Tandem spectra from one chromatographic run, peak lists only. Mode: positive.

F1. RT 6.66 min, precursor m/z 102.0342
mass_to_charge:79.018 ab:100
mass_to_charge:88.023 ab:33
mass_to_charge:91.002 ab:4

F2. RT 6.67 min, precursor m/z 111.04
mass_to_charge:79.000 ab:5
mass_to_charge:87.005 ab:4
mass_to_charge:88.005 ab:100
mass_to_charge:93.070 ab:8
mass_to_charge:97.010 ab:30

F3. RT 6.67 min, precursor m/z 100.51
mass_to_charge:82.074 ab:3
mass_to_charge:83.050 ab:57
mass_to_charge:83.086 ab:48
mass_to_charge:86.004 ab:6
mass_to_charge:89.002 ab:100
mass_to_charge:98.008 ab:29
mass_to_charge:98.018 ab:4

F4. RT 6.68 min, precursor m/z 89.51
mass_to_charge:75.497 ab:6
mass_to_charge:77.999 ab:25
mass_to_charge:87.005 ab:100
mass_to_charge:87.506 ab:3

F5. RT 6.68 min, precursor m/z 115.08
mass_to_charge:79.055 ab:3
mass_to_charge:87.045 ab:4
mass_to_charge:90.948 ab:5
mass_to_charge:97.065 ab:100
mass_to_charge:97.102 ab:4

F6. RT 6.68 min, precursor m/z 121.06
mass_to_charge:91.055 ab:23
mass_to_charge:93.070 ab:100
mass_to_charge:95.050 ab:6
mass_to_charge:105.071 ab:5

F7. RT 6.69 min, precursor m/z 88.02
mass_to_charge:86.007 ab:100
mass_to_charge:88.022 ab:51

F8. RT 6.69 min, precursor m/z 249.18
mass_to_charge:76.002 ab:3
mass_to_charge:112.116 ab:4
mass_to_charge:117.076 ab:4
mass_to_charge:118.077 ab:4
mass_to_charge:150.067 ab:30
mass_to_charge:160.124 ab:7
mass_to_charge:161.096 ab:100
mass_to_charge:174.202 ab:4
mass_to_charge:176.120 ab:6
mass_to_charge:193.122 ab:70
mass_to_charge:249.184 ab:84

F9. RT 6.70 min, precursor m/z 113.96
mass_to_charge:79.055 ab:10
mass_to_charge:90.948 ab:100
mass_to_charge:91.001 ab:4
mass_to_charge:91.058 ab:11
mass_to_charge:96.081 ab:3
mass_to_charge:108.959 ab:5

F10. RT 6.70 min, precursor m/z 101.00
mass_to_charge:83.050 ab:100
mass_to_charge:83.086 ab:3
mass_to_charge:84.089 ab:4
mass_to_charge:89.003 ab:25
mass_to_charge:98.008 ab:10

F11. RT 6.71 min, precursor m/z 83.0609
mass_to_charge:82.014 ab:4
mass_to_charge:83.050 ab:78
mass_to_charge:83.061 ab:100
mass_to_charge:83.086 ab:5

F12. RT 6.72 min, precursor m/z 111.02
mass_to_charge:83.050 ab:6
mass_to_charge:87.005 ab:6
mass_to_charge:88.005 ab:100
mass_to_charge:93.070 ab:11
mass_to_charge:97.010 ab:37

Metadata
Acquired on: Q Exactive
Sample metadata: dose: 10 nM; run type: standard; method: Q Exactive; material: mixture of 137 standard compounds
Dataset: 137 Standarts QE No Background
Repository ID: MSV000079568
